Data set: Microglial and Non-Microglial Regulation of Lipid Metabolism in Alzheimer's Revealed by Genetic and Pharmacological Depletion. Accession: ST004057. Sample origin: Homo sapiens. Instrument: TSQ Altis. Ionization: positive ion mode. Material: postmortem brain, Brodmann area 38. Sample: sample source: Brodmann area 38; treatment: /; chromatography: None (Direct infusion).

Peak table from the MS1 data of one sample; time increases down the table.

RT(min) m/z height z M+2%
6.84 884.4 4.0e4 1 -
6.84 808.1 3.7e4 - -
6.84 886.0 3.6e4 - -
6.84 953.8 3.4e4 - -
6.84 757.3 3.2e4 1 -
6.84 957.8 3.1e4 - -
6.84 873.9 2.7e4 - -
6.84 948.2 2.2e4 - -
6.84 905.9 2.2e4 - -
6.84 995.7 2.0e4 1 -
6.84 892.1 1.7e4 - -
6.85 612.4 6.5e4 - -
6.85 714.3 5.5e4 - -
6.85 654.8 4.8e4 1 -
6.85 673.7 4.4e4 - -
6.85 672.5 4.1e4 - -
6.85 987.3 3.9e4 - -
6.85 648.6 3.9e4 - -
6.85 653.8 3.3e4 - -
6.85 929.5 3.3e4 - -
6.85 983.4 3.2e4 1 -
6.85 608.6 3.2e4 - -
6.85 986.2 2.9e4 - -
6.85 677.7 2.8e4 - -
6.85 870.2 2.5e4 - -
6.85 972.8 2.4e4 - -
6.85 908.3 2.2e4 - -
6.85 875.7 2.1e4 - -
6.85 970.8 2.1e4 - -
6.85 996.5 1.9e4 - -
6.85 978.3 1.8e4 - -
6.87 724.8 9.2e4 - -
6.87 678.3 7.9e4 - -
6.87 772.2 7.5e4 - -
6.87 709.2 5.7e4 - -
6.87 683.7 4.5e4 - -
6.87 748.0 4.2e4 - -
6.87 677.3 4.1e4 - -
6.87 719.3 3.8e4 - -
6.87 893.9 3.7e4 1 -
6.87 711.0 3.5e4 - -
6.87 979.0 3.0e4 - -
6.87 955.4 2.9e4 - -
6.87 835.5 2.8e4 - -
6.87 838.1 2.8e4 - -
6.87 900.1 2.7e4 - -
6.87 936.7 2.2e4 - -
6.87 976.0 2.1e4 - -
6.87 882.8 2.1e4 - -
6.87 967.0 2.1e4 - -
6.87 698.6 1.9e4 - -
6.88 658.6 5.2e4 - -
6.88 614.6 4.7e4 - -
6.88 656.3 4.5e4 - -
6.88 702.1 3.9e4 - -
6.88 607.2 3.7e4 - -
6.88 688.0 3.7e4 - -
6.88 924.9 3.3e4 - -
6.88 953.1 3.1e4 - -
6.88 605.0 3.0e4 - -
6.88 981.4 3.0e4 - -
6.88 948.8 2.8e4 1 -
6.88 729.8 2.7e4 - -
6.88 959.7 2.5e4 - -
6.88 878.8 2.4e4 - -
6.88 878.0 2.3e4 - -
6.88 984.9 2.1e4 - -
6.89 656.8 6.2e4 - -
6.89 676.8 5.2e4 - -
6.89 897.9 4.5e4 1 -
6.89 643.9 4.0e4 - -
6.89 718.5 3.5e4 - -
6.89 896.7 3.2e4 - -
6.89 912.8 3.1e4 - -
6.89 980.6 3.0e4 - -
6.89 937.7 2.3e4 - -
6.89 970.2 1.5e4 - -
6.91 785.6 7.9e4 - -
6.91 653.4 7.6e4 - -
6.91 850.9 5.9e4 - -
6.91 743.5 5.6e4 - -
6.91 717.5 3.9e4 - -
6.91 938.4 3.5e4 - -
6.91 662.2 3.3e4 - -
6.91 867.2 3.3e4 1 -
6.91 646.2 3.2e4 - -
6.91 870.6 2.9e4 - -
6.91 963.9 2.7e4 1 -
6.91 969.6 2.7e4 - -
6.91 728.8 2.5e4 - -
6.91 630.9 2.5e4 - -
6.91 956.4 2.4e4 - -
6.91 967.5 2.2e4 - -
6.91 968.9 2.0e4 - -
6.91 904.2 1.6e4 - -
6.91 974.1 1.4e4 - -
6.92 600.9 1.4e5 1 -
6.92 814.5 8.9e4 - -
6.92 603.6 7.0e4 - -
6.92 671.0 4.4e4 - -
6.92 955.8 4.2e4 - -
6.92 721.8 4.0e4 - -
6.92 671.7 3.6e4 - -
6.92 890.5 3.5e4 - -
6.92 647.6 3.4e4 - -
6.92 719.8 3.0e4 - -
6.92 864.8 2.8e4 1 -
6.92 843.4 2.4e4 - -
6.92 853.2 2.4e4 - -
6.92 983.9 2.1e4 - -
6.92 862.3 1.7e4 - -
6.92 959.0 1.1e4 - -
6.93 696.1 1.4e5 - -
6.93 846.6 7.7e4 - -
6.93 977.3 4.9e4 1 -
6.93 652.0 4.3e4 - -
6.93 650.9 4.3e4 - -
6.93 626.9 3.6e4 - -
6.93 804.1 2.9e4 - -
6.93 842.4 2.7e4 - -
6.93 960.8 1.9e4 - -
6.95 919.7 1.6e5 1 -
6.95 873.6 1.4e5 - -
6.95 928.0 1.2e5 1 -
6.95 917.6 9.8e4 - -
6.95 921.9 9.5e4 - -
6.95 915.6 9.3e4 - -
6.95 712.4 8.5e4 - -
6.95 923.7 6.1e4 - -
6.95 709.4 6.0e4 - -
6.95 872.8 5.9e4 - -
6.95 913.8 5.7e4 - -
6.95 925.2 5.4e4 - -
6.95 934.2 5.3e4 - -
6.95 940.1 5.1e4 - -
6.95 652.9 4.6e4 - -
6.95 679.1 3.6e4 - -
6.95 643.5 3.1e4 - -
6.95 910.8 2.8e4 - -
6.95 911.4 2.7e4 - -
6.96 618.2 2.2e5 - -
6.96 775.6 2.1e5 - -
6.96 694.5 2.0e5 1 -
6.96 682.5 1.4e5 1 -
6.96 684.8 1.2e5 - -
6.96 692.4 1.2e5 - -
6.96 693.2 9.8e4 - -
6.96 685.9 9.1e4 - -
6.96 837.6 8.5e4 - -
6.96 705.6 8.2e4 - -
6.96 849.6 7.7e4 - -
6.96 852.3 7.4e4 1 -
6.96 686.8 7.3e4 - -
6.96 851.2 6.8e4 - -
6.96 861.0 6.4e4 - -
6.96 688.8 5.9e4 1 -
6.96 997.5 5.7e4 - -
6.96 862.7 5.6e4 - -
6.96 863.3 5.3e4 1 -
6.96 996.2 5.1e4 - -
6.96 999.7 2.6e4 - -
6.97 802.7 2.1e5 - -
6.97 725.6 1.5e5 - -
6.97 814.5 1.3e5 - -
6.97 815.7 1.1e5 - -
6.97 821.7 1.1e5 - -
6.97 604.4 9.0e4 - -
6.97 606.0 8.5e4 - -
6.97 609.3 8.2e4 - -
6.97 812.6 8.0e4 - -
6.97 805.6 7.4e4 - -
6.97 825.6 6.9e4 - -
6.97 610.6 6.1e4 - -
6.97 966.9 3.2e4 - -
